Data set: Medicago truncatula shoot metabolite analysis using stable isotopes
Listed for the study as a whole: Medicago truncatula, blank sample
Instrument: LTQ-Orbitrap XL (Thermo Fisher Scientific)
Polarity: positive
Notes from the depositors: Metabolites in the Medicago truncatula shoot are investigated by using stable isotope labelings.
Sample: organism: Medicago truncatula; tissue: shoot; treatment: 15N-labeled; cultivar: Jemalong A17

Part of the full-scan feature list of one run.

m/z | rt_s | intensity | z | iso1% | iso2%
177.149 | 1538 | 3.2e5 | - | - | -
397.244 | 1538 | 2.3e5 | 1 | 19 | -
414.270 | 1538 | 1.9e5 | - | - | -
785.194 | 1538 | 1.8e5 | 1 | 44 | -
126.169 | 1538 | 1.8e5 | - | - | -
419.226 | 1538 | 1.2e5 | - | - | -
439.577 | 1540 | 1.7e5 | 2 | 37 | -
821.155 | 1540 | 1.6e5 | 1 | 42 | -
929.476 | 1542 | 4.9e5 | 1 | 47 | 18
1207.576 | 1542 | 3.2e5 | 1 | 60 | -
488.271 | 1542 | 1.6e5 | - | - | -
959.486 | 1544 | 6.5e5 | 1 | 56 | 16
651.776 | 1544 | 3.2e5 | 2 | 95 | -
1245.553 | 1544 | 3.0e5 | 1 | 68 | 22
1061.518 | 1544 | 2.6e5 | 1 | 53 | -
813.428 | 1544 | 1.8e5 | 1 | 42 | -
827.444 | 1544 | 1.7e5 | - | - | -
603.214 | 1546 | 6.4e5 | 1 | 24 | -
580.247 | 1546 | 5.6e5 | 2 | 60 | -
503.338 | 1546 | 3.3e5 | 1 | 35 | -
683.401 | 1546 | 2.7e5 | 1 | 34 | -
550.270 | 1546 | 2.4e5 | 2 | 59 | -
650.271 | 1546 | 2.4e5 | 2 | 81 | -
1143.521 | 1546 | 2.2e5 | 1 | 64 | -
577.120 | 1546 | 1.6e5 | 1 | 23 | -
441.161 | 1546 | 1.6e5 | - | - | -
989.497 | 1546 | 1.4e5 | 1 | 48 | -
457.332 | 1546 | 1.4e5 | 1 | 29 | -
471.172 | 1546 | 1.3e5 | - | - | -
457.156 | 1546 | 1.2e5 | - | - | -
357.155 | 1549 | 7.6e5 | 1 | 22 | -
420.223 | 1549 | 4.2e5 | - | - | -
253.144 | 1549 | 3.6e5 | - | - | -
271.154 | 1549 | 3.1e5 | - | - | -
479.190 | 1549 | 3.1e5 | 1 | 24 | -
474.234 | 1549 | 3.0e5 | 1 | 22 | -
235.133 | 1549 | 2.9e5 | - | - | -
486.255 | 1549 | 2.7e5 | - | - | -
419.192 | 1549 | 2.5e5 | 1 | 22 | -
249.061 | 1549 | 2.2e5 | - | - | -
